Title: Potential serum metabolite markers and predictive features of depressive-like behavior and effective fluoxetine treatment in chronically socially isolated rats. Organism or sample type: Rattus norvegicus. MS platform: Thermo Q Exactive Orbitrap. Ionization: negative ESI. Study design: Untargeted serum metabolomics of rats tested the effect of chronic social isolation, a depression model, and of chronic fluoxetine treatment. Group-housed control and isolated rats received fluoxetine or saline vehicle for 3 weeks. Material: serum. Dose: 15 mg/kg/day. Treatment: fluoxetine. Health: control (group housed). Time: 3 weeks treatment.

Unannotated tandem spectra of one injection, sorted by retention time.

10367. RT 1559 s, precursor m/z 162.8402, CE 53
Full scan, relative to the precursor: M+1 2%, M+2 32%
m/z 54.0108 I 4; m/z 60.0763 I 4; m/z 116.6691 I 5; m/z 162.8403 I 100

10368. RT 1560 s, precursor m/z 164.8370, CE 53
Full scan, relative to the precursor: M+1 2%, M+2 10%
m/z 64.8543 I 14; m/z 66.6443 I 13; m/z 79.7101 I 15; m/z 164.8372 I 100

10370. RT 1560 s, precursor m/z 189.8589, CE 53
m/z 59.9348 I 18; m/z 61.9884 I 100; m/z 143.8663 I 82; m/z 161.8764 I 100

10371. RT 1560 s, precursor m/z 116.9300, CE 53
m/z 59.2607 I 27; m/z 61.1495 I 24; m/z 62.2991 I 23; m/z 62.6505 I 22; m/z 63.1530 I 23; m/z 69.4881 I 25; m/z 81.6524 I 24; m/z 89.7325 I 33; m/z 91.9739 I 38; m/z 98.5609 I 25; m/z 99.9270 I 100; m/z 116.9301 I 50

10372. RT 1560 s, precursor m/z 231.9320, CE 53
m/z 88.9968 I 99; m/z 164.8257 I 93; m/z 224.9428 I 100

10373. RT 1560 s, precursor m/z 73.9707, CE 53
m/z 50.7845 I 79; m/z 63.6630 I 83; m/z 64.8818 I 76; m/z 70.2759 I 82; m/z 71.9170 I 100

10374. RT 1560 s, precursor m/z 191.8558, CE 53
m/z 53.8577 I 76; m/z 57.3405 I 69; m/z 61.9883 I 90; m/z 65.4158 I 73; m/z 70.2125 I 65; m/z 82.5839 I 77; m/z 91.9764 I 100; m/z 95.6129 I 99; m/z 99.5162 I 83; m/z 145.8625 I 80; m/z 149.3450 I 74

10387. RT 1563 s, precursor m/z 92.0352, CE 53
m/z 70.8275 I 4; m/z 74.0245 I 5; m/z 75.6482 I 4; m/z 92.0353 I 100

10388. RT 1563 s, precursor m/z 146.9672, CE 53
m/z 58.9586 I 3; m/z 61.9883 I 100; m/z 87.9258 I 4; m/z 89.0253 I 4; m/z 102.9499 I 5

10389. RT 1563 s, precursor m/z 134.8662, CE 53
m/z 60.0557 I 8; m/z 75.9963 I 7; m/z 115.9941 I 9; m/z 134.8667 I 100

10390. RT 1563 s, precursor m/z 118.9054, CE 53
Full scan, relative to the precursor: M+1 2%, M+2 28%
m/z 52.6109 I 90; m/z 66.0025 I 100

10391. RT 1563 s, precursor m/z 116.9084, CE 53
m/z 73.0298 I 56; m/z 96.0076 I 21; m/z 99.9271 I 100
